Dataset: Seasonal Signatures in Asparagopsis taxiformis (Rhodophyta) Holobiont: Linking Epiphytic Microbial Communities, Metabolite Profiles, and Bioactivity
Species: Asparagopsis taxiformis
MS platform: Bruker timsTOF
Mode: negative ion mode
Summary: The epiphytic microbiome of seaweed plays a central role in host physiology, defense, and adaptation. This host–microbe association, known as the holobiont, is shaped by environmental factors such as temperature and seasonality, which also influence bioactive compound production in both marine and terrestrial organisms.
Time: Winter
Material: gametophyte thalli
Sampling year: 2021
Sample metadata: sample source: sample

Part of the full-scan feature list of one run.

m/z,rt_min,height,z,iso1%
457.1260,6.88,7.4e3,-,-
369.1717,6.88,4.7e3,-,-
311.1691,6.91,2.8e5,1,19
351.1617,6.91,1.6e4,1,19
435.1438,6.91,7.1e3,1,22
645.3272,6.91,5.1e3,-,-
485.2762,6.91,4.7e3,-,-
351.2215,6.93,2.7e4,1,25
433.2598,6.93,2.6e4,1,31
247.1706,6.93,1.8e4,1,21
235.1707,6.93,6.8e3,-,-
535.2917,6.93,6.0e3,-,-
317.2126,6.93,5.5e3,-,-
309.1746,6.96,8.0e4,1,17
293.2126,6.96,1.8e4,1,20
357.2656,6.96,1.0e4,-,-
333.2079,6.96,5.0e3,-,-
237.1864,6.96,4.8e3,-,-
305.2162,7.01,9.9e4,1,18
345.2084,7.01,6.2e3,-,-
491.2654,7.01,6.2e3,-,-
344.8286,7.03,9.3e3,-,-
337.1661,7.03,4.6e3,-,-
199.1707,7.06,2.2e6,1,13
555.2853,7.06,3.4e5,1,29
577.2674,7.06,2.5e4,1,35
599.2492,7.06,1.1e4,1,36
481.2578,7.06,8.4e3,-,-
419.1074,7.06,5.7e3,-,-
353.2011,7.09,5.9e4,1,18
297.2442,7.11,4.5e4,1,20
470.7252,7.11,6.3e3,-,-
325.1848,7.14,3.0e5,1,20
365.1766,7.14,1.7e4,-,-
709.3477,7.14,5.7e3,-,-
397.2270,7.16,2.9e4,1,20
340.2866,7.16,6.1e3,-,-
471.1415,7.16,5.7e3,-,-
449.1598,7.16,5.6e3,-,-
362.2375,7.18,2.0e4,1,20
293.1797,7.21,7.0e4,1,18
441.2533,7.21,1.4e4,-,-
235.1344,7.21,9.4e3,-,-
421.2268,7.21,7.8e3,-,-
605.3547,7.21,7.1e3,-,-
685.3810,7.21,5.5e3,-,-
242.2131,7.23,8.2e3,-,-
319.2317,7.26,9.3e4,1,19
485.2798,7.26,8.3e3,-,-
343.1919,7.26,5.0e3,-,-
359.2241,7.26,5.0e3,-,-
249.1865,7.28,2.3e4,1,15
283.2283,7.28,5.3e3,-,-
295.2285,7.30,4.6e4,1,20
114.9262,7.36,1.1e4,-,-
372.9433,7.36,9.3e3,-,-
371.9448,7.36,7.6e3,-,-
339.2001,7.39,1.9e5,1,21
299.2595,7.39,2.1e4,1,22
653.3755,7.39,1.5e4,1,37
379.1925,7.39,1.1e4,1,22
713.3966,7.39,1.0e4,1,35
485.1567,7.39,4.9e3,-,-
225.1861,7.42,1.4e4,1,17
598.9955,7.42,5.5e3,-,-
600.9924,7.42,5.2e3,-,-
337.2058,7.48,4.6e4,1,21
417.2650,7.48,4.7e3,-,-
537.3072,7.50,1.0e4,1,35
401.3063,7.50,7.9e3,-,-
705.3529,7.52,1.3e4,1,36
597.3282,7.52,6.6e3,1,44
297.1864,7.52,5.6e3,-,-
213.1862,7.54,2.6e4,1,12
719.3692,7.54,1.2e4,1,36
354.3022,7.54,8.8e3,-,-
583.3158,7.54,6.5e3,1,28
351.2548,7.54,5.1e3,-,-
569.6224,7.60,4.8e3,-,-
381.2322,7.63,2.8e4,1,21
473.2831,7.63,2.8e4,1,27
275.2024,7.65,1.8e4,1,19
297.2441,7.67,1.6e5,1,20
313.2391,7.67,5.5e4,1,19
425.2582,7.70,1.6e4,-,-
409.2270,7.70,1.5e4,-,-
321.2111,7.72,5.2e4,1,19
251.2019,7.72,4.6e4,1,16
469.2845,7.74,9.0e3,-,-
623.4169,7.77,3.2e4,1,38
368.3173,7.77,1.7e4,1,27
299.2021,7.79,6.3e5,1,21
513.3099,7.79,4.8e3,-,-
289.0098,7.81,2.1e4,-,-
425.1563,7.81,9.7e3,1,23
672.9957,7.83,5.5e3,-,-
447.1378,7.85,1.2e4,1,21
337.0100,7.85,6.2e3,-,-
233.1551,7.87,4.7e4,1,16
239.2019,7.89,1.5e4,1,16
